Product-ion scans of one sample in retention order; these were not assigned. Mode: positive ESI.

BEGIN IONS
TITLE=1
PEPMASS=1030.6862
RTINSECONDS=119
104.108 1
473.259 1
492.337 1
510.354 6
511.358 1
524.366 1
532.334 5
776.013 1
1019.697 21
1020.702 3
1030.681 100
END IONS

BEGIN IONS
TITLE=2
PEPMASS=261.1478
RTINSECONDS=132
54.991 5
88.115 11
89.116 2
98.977 100
99.980 28
139.000 4
140.001 23
141.004 29
141.040 12
144.931 3
149.085 3
150.064 3
158.994 10
159.032 28
160.000 6
160.009 5
160.035 29
160.066 3
173.127 6
178.064 12
191.072 7
199.001 5
200.060 17
201.023 11
201.059 26
202.102 7
208.177 2
218.077 4
219.054 2
219.089 3
220.073 2
226.182 5
233.139 3
244.190 4
END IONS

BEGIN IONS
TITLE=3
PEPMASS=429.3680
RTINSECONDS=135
59.062 64
88.079 2
88.114 12
89.115 4
102.129 7
117.098 2
142.088 2
346.199 4
411.236 4
429.369 100
END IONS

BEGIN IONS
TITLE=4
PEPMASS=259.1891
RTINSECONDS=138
88.110 5
98.979 29
128.953 49
155.043 13
157.138 20
157.971 43
158.012 96
198.983 15
242.143 100
242.210 8
END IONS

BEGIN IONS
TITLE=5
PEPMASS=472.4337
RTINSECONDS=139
60.086 4
102.128 100
301.138 3
389.201 3
413.242 3
413.267 32
414.265 20
472.433 79
END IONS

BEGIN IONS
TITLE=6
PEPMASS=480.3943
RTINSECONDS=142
88.113 100
89.116 32
90.118 4
223.063 3
281.049 5
297.085 4
355.075 2
373.091 2
480.394 97
END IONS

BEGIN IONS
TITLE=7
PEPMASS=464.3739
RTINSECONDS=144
74.098 70
88.114 8
149.020 3
171.139 7
322.158 5
377.228 2
429.074 2
464.369 100
END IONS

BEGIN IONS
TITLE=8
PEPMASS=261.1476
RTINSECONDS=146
59.062 2
88.107 9
98.976 100
99.011 3
99.980 20
101.948 3
137.088 2
139.006 4
140.002 24
141.006 19
141.042 2
150.072 3
159.005 4
159.014 4
159.034 20
159.070 5
159.996 2
160.001 9
160.035 22
174.054 2
180.976 3
201.022 4
201.063 15
208.170 8
220.054 3
220.087 3
226.174 3
244.119 6
END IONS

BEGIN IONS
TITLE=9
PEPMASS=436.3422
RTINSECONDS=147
71.091 2
88.117 5
113.132 2
149.023 44
167.036 12
261.149 1
275.171 3
279.155 12
337.192 2
391.284 60
394.251 2
419.310 8
419.326 3
419.371 2
436.339 100
END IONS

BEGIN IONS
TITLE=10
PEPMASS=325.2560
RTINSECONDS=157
55.056 3
81.071 3
84.082 10
88.112 100
95.084 7
99.055 4
100.114 5
127.085 7
139.023 11
180.178 25
181.062 9
181.127 4
195.114 5
196.144 7
197.132 3
204.947 4
208.170 45
220.976 3
223.105 14
224.117 3
224.175 5
238.146 13
241.120 3
242.109 4
242.154 13
242.180 7
242.193 6
262.892 6
265.001 6
265.142 5
280.102 8
280.936 5
283.180 14
307.173 5
308.148 10
308.259 32
END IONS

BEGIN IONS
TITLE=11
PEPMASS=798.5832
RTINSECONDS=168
149.023 18
167.033 6
261.148 3
279.158 8
391.283 100
408.310 3
798.583 11
END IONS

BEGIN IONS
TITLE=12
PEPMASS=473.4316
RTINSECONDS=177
88.112 23
301.143 3
413.267 100
414.268 4
473.430 26
END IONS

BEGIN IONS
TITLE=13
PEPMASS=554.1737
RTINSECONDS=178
73.049 3
207.034 9
223.063 26
266.997 17
281.051 22
297.081 6
341.019 5
355.070 65
371.100 100
429.091 3
519.141 5
537.145 6
537.432 3
554.172 33
END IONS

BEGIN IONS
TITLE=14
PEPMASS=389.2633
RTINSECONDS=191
71.091 4
88.113 14
101.061 3
111.041 5
111.088 3
129.055 35
130.055 25
147.063 22
148.065 9
149.030 13
242.191 16
315.219 41
315.231 81
329.249 24
345.028 19
372.228 30
372.319 100
END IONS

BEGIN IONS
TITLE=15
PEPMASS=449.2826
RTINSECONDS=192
59.063 100
367.283 23
389.263 5
449.282 13
END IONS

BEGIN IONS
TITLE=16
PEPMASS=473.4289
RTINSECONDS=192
88.114 17
301.140 4
413.267 100
414.266 5
415.278 3
473.433 17
END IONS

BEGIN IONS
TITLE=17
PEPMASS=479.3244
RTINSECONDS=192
59.064 6
88.114 100
89.117 22
479.327 17
END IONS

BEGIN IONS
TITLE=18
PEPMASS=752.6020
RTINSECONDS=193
149.022 12
167.033 7
220.164 2
221.173 11
266.175 4
279.164 11
362.312 10
367.275 4
391.283 100
408.309 35
579.521 2
690.750 7
END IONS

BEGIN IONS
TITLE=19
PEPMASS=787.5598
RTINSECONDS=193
173.044 3
208.000 2
285.174 5
309.204 4
367.288 9
396.302 2
397.294 62
415.297 2
443.220 4
443.256 46
681.745 2
727.542 2
787.565 100
END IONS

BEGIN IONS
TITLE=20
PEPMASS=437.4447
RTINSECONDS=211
88.114 100
102.130 2
149.023 40
150.026 16
167.033 6
168.039 3
210.184 3
228.900 3
256.964 2
280.164 5
313.878 4
336.188 3
350.218 3
350.342 23
377.192 3
391.282 8
392.287 73
396.287 2
420.326 5
437.446 73
END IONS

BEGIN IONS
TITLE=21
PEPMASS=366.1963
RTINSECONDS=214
88.114 44
181.062 2
201.046 12
223.107 5
279.093 100
282.178 4
324.190 2
331.248 2
349.295 6
366.200 42
END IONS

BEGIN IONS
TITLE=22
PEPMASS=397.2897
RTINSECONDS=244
59.062 1
88.114 4
102.130 2
137.148 1
155.031 9
173.041 16
216.950 1
225.196 1
256.965 1
285.168 14
310.173 1
310.207 1
310.248 1
314.157 1
324.326 1
337.103 1
337.190 1
379.274 1
397.292 100
END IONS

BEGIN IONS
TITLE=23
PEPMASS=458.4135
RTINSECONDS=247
88.077 2
88.113 100
155.032 3
173.042 5
174.044 3
285.164 5
286.170 6
315.176 2
397.291 9
398.295 74
441.317 8
458.419 81
END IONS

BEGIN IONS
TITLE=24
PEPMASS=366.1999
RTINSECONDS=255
88.113 43
201.046 10
223.106 4
279.093 100
282.179 3
283.173 2
284.291 2
331.253 4
349.293 4
366.199 33
END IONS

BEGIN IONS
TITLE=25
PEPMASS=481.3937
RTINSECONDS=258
88.113 68
89.117 38
90.118 9
282.049 3
373.984 5
413.255 5
413.270 23
481.397 100
END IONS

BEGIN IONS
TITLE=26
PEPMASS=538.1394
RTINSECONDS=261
190.997 2
207.033 47
223.064 100
265.016 2
281.051 91
297.083 12
299.061 19
503.105 11
521.118 46
538.146 40
END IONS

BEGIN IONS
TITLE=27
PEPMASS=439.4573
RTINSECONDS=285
88.114 100
102.128 3
239.150 5
240.152 4
352.358 26
398.299 6
422.351 8
439.461 75
END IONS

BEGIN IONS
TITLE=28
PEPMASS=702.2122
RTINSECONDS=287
147.065 2
207.032 3
223.063 11
266.999 9
281.052 14
297.083 8
315.090 3
341.018 22
355.070 49
371.100 50
429.089 40
445.118 36
519.138 3
651.137 1
667.175 11
685.178 2
702.212 100
END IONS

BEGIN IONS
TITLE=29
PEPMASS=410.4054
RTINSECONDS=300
57.072 2
59.063 13
71.088 4
88.112 5
113.133 3
149.023 57
150.027 56
151.028 34
167.033 9
168.037 8
169.039 5
262.152 3
263.157 3
280.164 6
281.164 9
323.207 2
352.356 2
392.287 3
393.290 100
410.411 27
END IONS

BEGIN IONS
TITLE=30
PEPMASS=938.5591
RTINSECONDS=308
327.288 11
381.304 3
413.264 2
423.310 12
425.325 77
435.344 12
441.317 3
463.341 4
465.357 42
481.351 20
551.297 4
569.307 10
661.504 3
667.342 28
683.349 5
685.353 16
707.373 16
725.380 8
887.514 2
921.529 3
938.562 100
END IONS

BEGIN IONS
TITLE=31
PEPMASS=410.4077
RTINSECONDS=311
59.063 17
71.087 2
88.113 5
113.132 2
149.023 61
150.027 53
151.028 30
167.033 6
168.038 8
169.040 6
263.157 3
280.164 5
281.165 7
323.207 3
352.361 3
393.290 100
410.411 32
END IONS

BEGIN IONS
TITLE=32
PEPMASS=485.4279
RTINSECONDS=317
59.063 31
88.113 2
397.284 1
425.326 2
485.429 100
END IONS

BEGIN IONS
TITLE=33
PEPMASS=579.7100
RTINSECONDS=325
88.113 47
517.798 4
579.710 100
END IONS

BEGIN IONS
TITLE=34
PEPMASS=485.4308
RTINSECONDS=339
59.063 34
88.112 1
88.120 1
271.121 1
441.275 4
485.431 100
END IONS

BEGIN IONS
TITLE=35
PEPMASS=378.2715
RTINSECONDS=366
67.058 1
79.055 1
83.087 1
84.081 1
86.099 4
118.919 6
127.083 2
150.029 4
162.944 15
162.955 2
184.069 4
222.018 4
257.961 1
264.266 15
279.089 7
295.226 2
297.007 9
369.266 31
378.271 100
END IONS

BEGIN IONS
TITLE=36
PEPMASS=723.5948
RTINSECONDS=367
510.521 2
516.522 1
534.521 1
540.528 11
664.524 23
723.595 100
END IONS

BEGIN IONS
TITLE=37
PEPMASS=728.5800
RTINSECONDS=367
184.073 30
556.505 23
557.513 3
680.494 38
681.500 5
717.588 100
718.589 14
728.576 17
END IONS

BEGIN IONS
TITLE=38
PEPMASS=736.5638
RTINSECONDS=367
264.268 1
294.279 1
469.809 2
516.514 6
534.522 8
535.517 1
666.449 1
670.451 1
696.457 3
707.024 7
707.521 2
736.559 100
END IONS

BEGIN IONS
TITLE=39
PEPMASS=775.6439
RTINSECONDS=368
184.073 22
717.588 100
775.641 15
END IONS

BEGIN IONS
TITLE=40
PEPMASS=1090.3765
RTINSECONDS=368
556.512 4
557.503 2
664.526 5
665.528 3
680.494 12
681.507 6
723.597 20
724.594 10
739.566 86
740.573 41
741.583 3
1090.376 100
END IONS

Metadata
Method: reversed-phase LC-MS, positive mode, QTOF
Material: lipid standards
Run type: standard
Study: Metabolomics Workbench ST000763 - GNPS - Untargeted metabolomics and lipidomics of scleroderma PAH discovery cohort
